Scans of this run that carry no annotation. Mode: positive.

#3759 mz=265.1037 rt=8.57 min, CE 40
strong (>30%): 73.2567 76.7788 184.6517 237.9883

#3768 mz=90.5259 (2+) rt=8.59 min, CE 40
strong (>30%): 56.9651 67.5099 76.5151
medium (5-30%): 85.5203 88.0231
weak (<5%): 52.7730 59.3355 65.5093 75.3922 82.7870 173.7195

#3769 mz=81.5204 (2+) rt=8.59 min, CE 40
strong (>30%): 56.9650 67.5101 76.5151
medium (5-30%): 50.5525 52.2367 71.0288 98.3650 107.5324 119.7133 154.5129

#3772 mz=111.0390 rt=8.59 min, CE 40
strong (>30%): 56.9650 87.0040 96.0093
medium (5-30%): 72.9370 77.9987 86.0180 88.0043 88.0229 90.9477 97.0094 108.9584
weak (<5%): 77.0129 79.0177 89.0021 98.0073

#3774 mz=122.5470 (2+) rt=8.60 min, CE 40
strong (>30%): 56.9651 67.5100 76.5151 79.0177 88.0231
medium (5-30%): 58.5048 70.0126 97.0285
weak (<5%): 79.5198 85.5204 88.5251 90.5259 99.5309

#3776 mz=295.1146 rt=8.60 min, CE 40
strong (>30%): 295.1169
medium (5-30%): 62.6305 83.5550 98.4115 109.5696 169.3786

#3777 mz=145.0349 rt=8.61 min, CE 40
strong (>30%): 97.0077 121.9661 122.0191
medium (5-30%): 62.9294 78.9970 84.9597 99.0029
weak (<5%): 56.9650 60.9868 102.9705 145.0351

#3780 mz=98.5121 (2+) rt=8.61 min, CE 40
strong (>30%): 56.9651 76.5151 87.0040 113.9635 131.9739
medium (5-30%): 50.9779 57.0451 67.5098 72.0442 72.9372 74.8106 75.0629 77.9986 79.0174 85.5203 88.0232 89.2540 96.0095 116.9944 137.2487 140.5099 183.2577

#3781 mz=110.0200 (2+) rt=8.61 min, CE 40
strong (>30%): 87.0040 113.9634
medium (5-30%): 96.0094 131.9740
weak (<5%): 56.9650 72.9370 76.5150 77.9987 85.5206 86.0065 86.5055 87.5056 88.0040 88.0229 90.9476 97.0094 98.5120

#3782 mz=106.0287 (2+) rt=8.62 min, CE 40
strong (>30%): 64.9548 71.5047 80.5099
medium (5-30%): 53.0675 74.7401 76.5122 183.5189 186.4677 192.1805

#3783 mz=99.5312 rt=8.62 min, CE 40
strong (>30%): 56.9651
medium (5-30%): 79.0178 87.0040 88.0229

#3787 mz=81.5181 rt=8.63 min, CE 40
strong (>30%): 56.9650
medium (5-30%): 54.0343 59.9718 79.0545

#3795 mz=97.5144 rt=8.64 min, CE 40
strong (>30%): 56.0498
medium (5-30%): 56.9652 87.0041
weak (<5%): 57.0451 57.0529 72.9372

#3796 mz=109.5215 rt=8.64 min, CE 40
strong (>30%): 87.0040
medium (5-30%): 72.9371 77.9988 86.0065 96.0094
weak (<5%): 90.9477

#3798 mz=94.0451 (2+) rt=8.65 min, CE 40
strong (>30%): 71.0291 80.0343
medium (5-30%): 59.5213 68.5265 71.5298 72.0279 80.5347 82.5371
weak (<5%): 50.5162 60.0218 62.0240 81.0331 89.0395 100.0243 118.0350

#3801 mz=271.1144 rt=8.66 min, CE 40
strong (>30%): 197.0773 271.1148
medium (5-30%): 92.0761 94.9987 158.0992 185.0223

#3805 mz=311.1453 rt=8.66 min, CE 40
strong (>30%): 71.5597 93.2675 181.4544 269.5990 311.1485

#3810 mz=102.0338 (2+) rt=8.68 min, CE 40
strong (>30%): 56.9651 67.5100 76.5151 88.0232
medium (5-30%): 58.5048 60.0446 79.0177 85.5204
weak (<5%): 61.0398

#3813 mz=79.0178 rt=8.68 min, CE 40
strong (>30%): 56.9651 60.0447 67.5100 76.5150
medium (5-30%): 62.2975

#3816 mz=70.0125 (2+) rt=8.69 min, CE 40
strong (>30%): 50.4362 54.7646 56.9647 63.8588 75.7367 82.0383 91.9211 97.9392 104.0558 116.4611 119.5367 120.5307 124.9870 126.0371 137.3645

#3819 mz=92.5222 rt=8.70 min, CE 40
strong (>30%): 60.9578 78.5121
medium (5-30%): 61.2992 69.5061

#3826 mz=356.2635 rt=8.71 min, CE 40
strong (>30%): 53.9774 59.0496 128.8725 147.1015 171.0276

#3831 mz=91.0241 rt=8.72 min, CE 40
strong (>30%): 56.9651 76.5151
medium (5-30%): 67.5100 85.5201 88.0232
weak (<5%): 51.5703 58.4843 58.5023 61.8480 85.8242

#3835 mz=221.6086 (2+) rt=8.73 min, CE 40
strong (>30%): 56.9650 138.0435 210.1014
medium (5-30%): 72.0708 83.1410 107.6056 109.8905 117.0635 158.0587 199.3748 310.3971

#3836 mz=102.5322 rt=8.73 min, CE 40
strong (>30%): 56.9650 88.0231
medium (5-30%): 79.0178
weak (<5%): 61.0398

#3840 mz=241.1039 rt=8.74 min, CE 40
strong (>30%): 62.0280 87.9902 147.1706 241.1037

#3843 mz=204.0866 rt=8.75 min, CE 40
strong (>30%): 56.9649 84.9597 85.9049 102.9709 119.9428 139.9821

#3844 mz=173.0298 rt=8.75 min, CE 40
strong (>30%): 99.0033 122.0192 148.9770 150.0139
medium (5-30%): 71.9292 72.9372 89.9398 90.9030 97.0078 107.9502 125.9610 130.9660 149.9403
weak (<5%): 50.0638 78.9966 90.9478 108.9131 132.0034 136.1074 141.1581 146.0608 149.9781

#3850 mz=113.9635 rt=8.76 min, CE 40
strong (>30%): 71.0291 80.0344
medium (5-30%): 62.0240 72.9372
weak (<5%): 89.0396 90.9474 100.0244

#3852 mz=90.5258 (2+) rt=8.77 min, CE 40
strong (>30%): 56.9651 67.5100 76.5153
medium (5-30%): 58.5050 79.0177 85.5204
weak (<5%): 56.3862 74.7065 96.2175 107.9534 140.6094 149.0824

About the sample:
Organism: Canis lupus familiaris
Instrument: Thermo Q Exactive Orbitrap
Material: serum
Run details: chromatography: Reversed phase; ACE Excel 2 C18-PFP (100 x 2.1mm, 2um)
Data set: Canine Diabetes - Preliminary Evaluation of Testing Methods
